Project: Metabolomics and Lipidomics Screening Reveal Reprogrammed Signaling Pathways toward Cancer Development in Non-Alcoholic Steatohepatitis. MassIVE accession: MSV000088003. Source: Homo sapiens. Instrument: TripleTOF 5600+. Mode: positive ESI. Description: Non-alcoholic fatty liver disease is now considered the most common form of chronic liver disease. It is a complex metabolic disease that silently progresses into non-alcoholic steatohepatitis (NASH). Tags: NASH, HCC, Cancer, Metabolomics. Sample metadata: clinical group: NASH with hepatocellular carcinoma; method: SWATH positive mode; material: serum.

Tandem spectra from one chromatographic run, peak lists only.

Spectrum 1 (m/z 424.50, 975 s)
119.086=331;149.023=197;195.122=402;227.051=203;273.069=338;343.076=251;343.266=208;371.263=188;373.156=482;377.168=275
381.273=207;383.226=225;384.076=254;389.271=410;399.293=316;401.212=300;403.236=283;404.184=255;405.199=192;405.270=412
407.284=477;408.287=577;409.172=461;409.276=507;411.264=263;413.255=305;414.306=453;415.120=1000;415.217=243;416.326=260
417.293=211;419.217=231;420.256=224;420.332=195;421.223=384

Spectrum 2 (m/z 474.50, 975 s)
104.107=223;124.999=47;127.074=36;135.116=52;184.073=1000;185.076=91;195.137=60;221.085=37;233.117=38;258.110=35
287.140=67;299.136=54;311.259=62;341.016=83;342.017=42;369.124=36;415.318=59;429.087=51;429.297=46;445.122=82
446.120=39;447.273=45;453.166=84;453.270=48;455.293=57;457.321=47;458.339=38;461.227=45;463.252=66;464.284=162
465.122=48;465.287=80;466.317=40;467.288=70;469.253=60;470.342=160

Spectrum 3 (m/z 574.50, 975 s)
337.274=122;367.338=83;464.284=1000;465.287=259;466.295=108;482.294=175;483.124=115;485.164=87;486.164=84;500.303=118
517.331=105;528.179=160;529.177=84;542.194=141;543.194=81;551.295=196;553.295=150;554.344=97;555.287=237;556.287=241
557.087=101;559.205=158;559.302=106;560.204=574;561.210=202;561.326=122;562.339=116;563.284=93;563.336=128;564.349=165
566.380=343;567.297=166;567.392=138;568.393=282;569.303=124;572.377=128

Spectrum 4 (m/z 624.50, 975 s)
221.087=95;343.073=215;345.076=105;355.069=342;356.070=149;357.066=89;484.128=109;520.255=114;532.279=96;538.272=100
539.282=89;584.148=249;599.409=89;601.328=104;601.394=92;603.314=256;604.331=155;605.336=202;606.355=192;607.335=92
610.183=617;611.184=405;612.182=230;613.192=95;613.347=160;614.341=138;615.342=204;615.438=89;616.167=1000;616.434=105
617.177=449;617.371=137;618.168=168;618.342=91;619.174=99;621.320=97

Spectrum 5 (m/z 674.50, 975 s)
315.097=265;329.148=824;341.020=232;343.075=419;427.355=265;429.084=567;465.310=310;487.361=323;543.218=413;544.223=236
558.197=224;643.251=279;651.312=265;652.368=297;654.355=211;655.348=477;657.370=478;660.457=236;661.247=1000;661.397=408
662.266=511;662.440=346;663.307=314;663.405=315;664.179=228;665.348=410;666.414=204;667.434=204;669.208=285;671.355=451
672.256=214

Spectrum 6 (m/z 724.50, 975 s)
184.072=86;323.333=84;343.067=163;353.338=86;415.119=93;495.107=146;496.098=92;499.362=102;511.350=125;513.129=253
513.379=90;532.288=92;555.331=113;701.216=156;701.258=97;702.160=109;702.232=87;703.575=102;704.210=143;704.388=87
704.484=143;705.424=353;706.435=87;708.410=94;709.409=235;710.423=375;711.431=157;712.442=87;714.459=110;715.369=110
717.214=1000;718.214=440;719.229=268;719.362=145;720.246=98;722.419=246

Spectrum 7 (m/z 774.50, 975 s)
184.073=583;343.072=264;399.156=151;415.126=181;437.208=120;516.319=126;532.273=427;533.293=164;752.459=176;753.391=195
754.317=170;754.468=122;755.440=238;756.457=195;757.374=293;758.224=405;758.567=1000;759.223=281;759.577=423;760.235=398
760.388=220;760.580=159;761.236=172;761.424=129;763.394=148;763.458=172;764.411=295;768.509=154;769.417=185;770.444=210
770.509=147;771.417=216;772.543=204

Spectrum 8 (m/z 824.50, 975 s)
184.072=247;343.073=405;415.119=246;516.309=440;532.283=925;533.285=243;802.419=275;803.379=250;804.537=297;805.316=250
805.429=252;805.525=241;806.462=584;806.571=1000;806.937=273;807.334=241;807.565=276;808.501=378;809.529=242;811.384=228
812.321=274;813.457=427;813.521=254;814.487=667;816.342=312;816.545=243;817.376=265;817.576=449;819.401=766;820.432=394
820.524=371;821.306=393;821.434=312;821.525=359;822.446=675

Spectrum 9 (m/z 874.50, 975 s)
343.074=819;532.275=678;533.288=570;579.537=467;851.325=517;852.468=448;852.789=518;853.410=633;853.796=496;854.836=608
855.067=407;855.476=494;856.556=431;857.329=1000;858.358=700;858.492=722;859.276=565;860.329=678;860.574=409;861.611=431
862.434=586;862.532=409;863.406=590;864.429=501;864.780=452;865.420=476;865.503=708;867.346=478;870.412=502;871.431=410
871.542=547;872.450=499

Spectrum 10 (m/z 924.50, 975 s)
343.071=791;516.305=752;532.272=1000;779.408=373;796.384=359;884.253=397;898.389=416;901.163=704;901.575=609;902.492=631
902.782=420;904.428=345;904.597=381;905.531=670;906.574=532;907.448=575;908.482=460;911.421=479;912.541=364;913.296=498
914.423=442;915.519=557;917.321=578;921.447=424;922.333=481;922.385=346

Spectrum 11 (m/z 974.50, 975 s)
343.073=315;416.212=170;516.302=331;532.276=1000;533.289=349;534.277=174;600.184=158;647.185=163;951.427=198;951.516=157
952.526=257;953.330=175;953.840=216;954.062=248;954.215=175;956.445=200;957.499=224;958.550=224;962.158=332;963.507=134
963.587=199;964.361=175;965.561=367;966.524=167;967.361=176;967.517=251;969.666=176;970.182=250;970.414=142;970.536=292
971.473=184

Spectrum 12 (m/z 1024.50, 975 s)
343.073=247;416.214=388;516.308=414;532.286=1000;996.631=329;1002.593=537;1003.397=512;1004.569=523;1005.398=230;1007.390=422
1009.281=397;1009.518=461;1010.660=268;1011.346=281;1011.504=243;1011.656=322;1012.512=434;1014.581=309;1015.325=257;1015.449=245
1016.074=230;1017.648=230;1018.157=230;1020.453=361;1021.255=231;1022.513=233
